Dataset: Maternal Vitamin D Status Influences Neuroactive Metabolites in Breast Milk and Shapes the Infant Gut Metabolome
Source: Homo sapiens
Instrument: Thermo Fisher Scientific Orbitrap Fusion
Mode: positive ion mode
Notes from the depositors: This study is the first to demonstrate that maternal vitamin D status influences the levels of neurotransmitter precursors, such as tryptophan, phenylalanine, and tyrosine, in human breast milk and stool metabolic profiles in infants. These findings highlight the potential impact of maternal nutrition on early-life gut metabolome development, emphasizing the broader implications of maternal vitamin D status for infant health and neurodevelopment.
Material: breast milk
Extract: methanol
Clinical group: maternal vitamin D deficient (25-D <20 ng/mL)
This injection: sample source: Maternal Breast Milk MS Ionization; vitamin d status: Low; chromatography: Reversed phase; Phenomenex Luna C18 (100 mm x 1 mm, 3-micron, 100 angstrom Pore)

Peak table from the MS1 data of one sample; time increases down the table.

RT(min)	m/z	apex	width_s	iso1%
16.88	123.080	1.1e4	7	-
16.88	238.074	1.7e4	9	42
16.89	373.219	2.9e4	11	-
16.92	372.304	1.8e4	8	-
16.93	251.164	3.2e4	10	21
16.93	237.148	1.7e4	21	-
16.96	201.976	1.5e4	6	-
16.97	199.988	5.4e4	347	-
16.98	155.107	3.1e4	14	-
17.00	155.070	1.2e4	18	-
17.00	372.304	1.3e4	4	-
17.01	316.321	3.2e4	29	26
17.03	371.329	6.7e4	10	-
17.03	201.976	1.8e4	25	-
17.03	371.367	1.8e4	3	-
17.05	371.301	6.3e4	7	-
17.05	170.154	1.4e4	7	-
17.05	231.159	1.1e4	11	-
17.05	137.988	7.0e4	597	-
17.05	110.020	5.8e4	371	-
17.06	257.222	3.6e4	8	14
17.06	325.097	1.5e4	7	-
17.08	371.368	1.2e4	10	-
17.08	371.402	1.1e4	44	-
17.12	176.972	6.3e4	739	-
17.12	371.344	1.6e4	4	-
17.14	258.279	3.4e4	8	17
17.15	163.075	7.0e4	24	-
17.15	261.110	4.4e4	9	17
17.15	365.106	1.4e4	217	-
17.15	221.536	1.3e4	56	-
17.15	284.186	1.2e4	11	-
17.16	372.304	1.9e4	15	-
17.16	309.206	1.3e4	19	-
17.17	239.128	6.1e4	11	-
17.17	151.112	1.2e4	19	-
17.18	118.065	1.2e4	108	-
17.20	371.331	5.4e4	5	-
17.21	136.076	1.3e4	170	-
17.27	187.960	2.6e4	323	-
17.28	328.939	1.5e4	8	-
17.28	330.935	1.4e4	6	-
17.29	330.910	2.7e4	7	-
17.30	371.297	3.4e4	16	-
17.32	332.907	1.9e4	8	-
17.33	112.520	1.3e4	19	-
17.37	238.074	1.2e4	9	-
17.38	184.170	1.7e4	8	-
17.40	371.329	7.2e4	15	-
17.40	150.037	2.1e4	10	-
17.41	211.133	3.7e4	12	20
17.41	229.143	1.4e4	12	-
17.41	135.080	1.4e4	17	-
17.42	535.238	1.2e4	8	-
17.43	371.263	1.4e4	24	-
17.45	371.301	6.4e4	17	-
17.45	369.319	1.4e4	7	-
17.47	371.292	1.8e4	4	-
17.48	158.986	6.7e4	678	-
17.48	311.222	4.9e4	10	25
17.48	293.211	1.9e4	15	-
17.48	163.112	1.5e4	10	-
17.48	170.981	1.1e4	18	-
17.49	176.118	6.4e4	19	13
17.49	223.096	3.3e4	14	-
17.49	171.993	2.2e4	123	-
17.49	157.122	2.1e4	10	-
17.49	502.956	1.3e4	117	-
17.51	220.539	2.6e4	106	-
17.52	371.332	5.5e4	4	-
17.52	329.232	1.7e4	12	-
17.53	201.976	1.8e4	11	-
17.54	112.520	1.2e4	17	-
17.55	343.295	5.4e4	9	22
17.55	211.133	2.1e4	41	-
17.56	239.164	1.9e4	12	-
17.56	371.343	1.7e4	10	-
17.57	369.319	1.3e4	7	-
17.59	225.055	1.3e4	10	-
17.60	281.237	1.3e4	11	-
17.62	184.170	1.9e4	9	-
17.62	201.976	1.6e4	5	-
17.63	280.735	3.9e4	10	-
17.63	371.266	1.4e4	5	-
17.64	371.300	6.1e4	2	24
17.65	167.982	1.5e4	151	-
17.66	204.967	3.3e4	181	-
17.66	205.143	1.7e4	9	-
17.71	363.076	1.3e4	9	-
17.72	201.976	1.8e4	5	-
17.74	229.199	1.4e4	15	-
17.75	331.248	1.2e4	11	-
17.76	429.248	3.9e4	9	26
17.78	228.196	8.9e4	17	-
17.78	371.293	1.5e4	8	-
17.79	198.185	1.8e4	8	-
17.79	201.976	1.7e4	9	-
17.82	371.362	1.4e4	8	-
17.83	329.092	3.1e4	7	-
17.84	112.520	1.2e4	8	-
